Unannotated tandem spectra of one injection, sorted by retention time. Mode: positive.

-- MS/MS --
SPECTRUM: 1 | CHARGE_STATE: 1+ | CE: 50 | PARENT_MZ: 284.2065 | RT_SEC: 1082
                No.                  mz  Relative intensity
                  1              67.279                  95
                  2              75.212                  90
                  3              75.534                  85
                  4              94.781                 100

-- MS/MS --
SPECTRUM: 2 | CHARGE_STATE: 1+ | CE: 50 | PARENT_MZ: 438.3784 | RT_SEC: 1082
                No.                  mz  Relative intensity
                  1              54.622                  62
                  2              89.060                 100
                  3             126.694                  66
                  4             138.806                  65
                  5             146.588                  67
                  6             221.018                  77

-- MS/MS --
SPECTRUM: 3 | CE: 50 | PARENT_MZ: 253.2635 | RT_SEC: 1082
                No.                  mz  Relative intensity
                  1              85.018                  27
                  2             160.986                  27
                  3             205.181                  29
                  4             253.264                 100

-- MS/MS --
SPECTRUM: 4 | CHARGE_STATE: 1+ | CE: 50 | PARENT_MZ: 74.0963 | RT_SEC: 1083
                No.                  mz  Relative intensity
                  1              46.065                  11
                  2              74.096                 100

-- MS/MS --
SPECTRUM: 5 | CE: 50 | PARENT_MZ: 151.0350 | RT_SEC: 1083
                No.                  mz  Relative intensity
                  1              45.034                 100
                  2              56.210                  33
                  3              68.982                  43
                  4              82.013                  35
                  5              82.294                  39

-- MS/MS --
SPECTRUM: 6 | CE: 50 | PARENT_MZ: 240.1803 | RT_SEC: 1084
                No.                  mz  Relative intensity
                  1              66.636                 100
                  2             124.962                  79

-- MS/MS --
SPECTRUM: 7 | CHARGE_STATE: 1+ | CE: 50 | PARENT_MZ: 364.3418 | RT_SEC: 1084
                No.                  mz  Relative intensity
                  1              72.950                  94
                  2              75.783                  86
                  3             101.037                 100
                  4             105.403                  90
                  5             255.290                  82

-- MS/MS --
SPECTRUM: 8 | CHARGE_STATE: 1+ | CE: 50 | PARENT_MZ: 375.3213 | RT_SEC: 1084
                No.                  mz  Relative intensity
                  1              83.255                  93
                  2              98.267                  94
                  3             142.728                  94
                  4             154.796                  93
                  5             162.658                 100
                  6             257.383                  86

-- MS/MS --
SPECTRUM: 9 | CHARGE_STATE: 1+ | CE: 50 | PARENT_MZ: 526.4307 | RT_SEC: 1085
                No.                  mz  Relative intensity
                  1              70.671                  58
                  2              81.324                  67
                  3              82.690                  59
                  4              89.060                 100
                  5              89.535                  63
                  6             126.242                  68
                  7             150.813                  64
                  8             332.900                  64

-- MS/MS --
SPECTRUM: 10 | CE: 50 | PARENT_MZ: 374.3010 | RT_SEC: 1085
                No.                  mz  Relative intensity
                  1              53.145                 100
                  2              53.847                  92
                  3              56.054                  87
                  4              82.399                  91
                  5             197.552                  91
                  6             204.663                  79
                  7             301.072                  80

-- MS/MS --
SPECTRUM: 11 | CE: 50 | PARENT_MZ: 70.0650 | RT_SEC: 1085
                No.                  mz  Relative intensity
                  1              48.175                  27
                  2              70.065                 100

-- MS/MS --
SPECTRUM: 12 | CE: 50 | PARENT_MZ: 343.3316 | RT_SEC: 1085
                No.                  mz  Relative intensity
                  1              59.734                  88
                  2              60.454                  84
                  3             150.920                 100
                  4             293.751                  96

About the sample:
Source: Homo sapiens (uninfected)
Mass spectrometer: Thermo Orbitrap Exploris 240
This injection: health: uninfected; material: red blood cells; time: 8 h; treatment: vehicle (DMSO); chromatography: HILIC; Atlantis Premier BEH Z-HILIC (100 x 2.1mm, 1.7um)
Study: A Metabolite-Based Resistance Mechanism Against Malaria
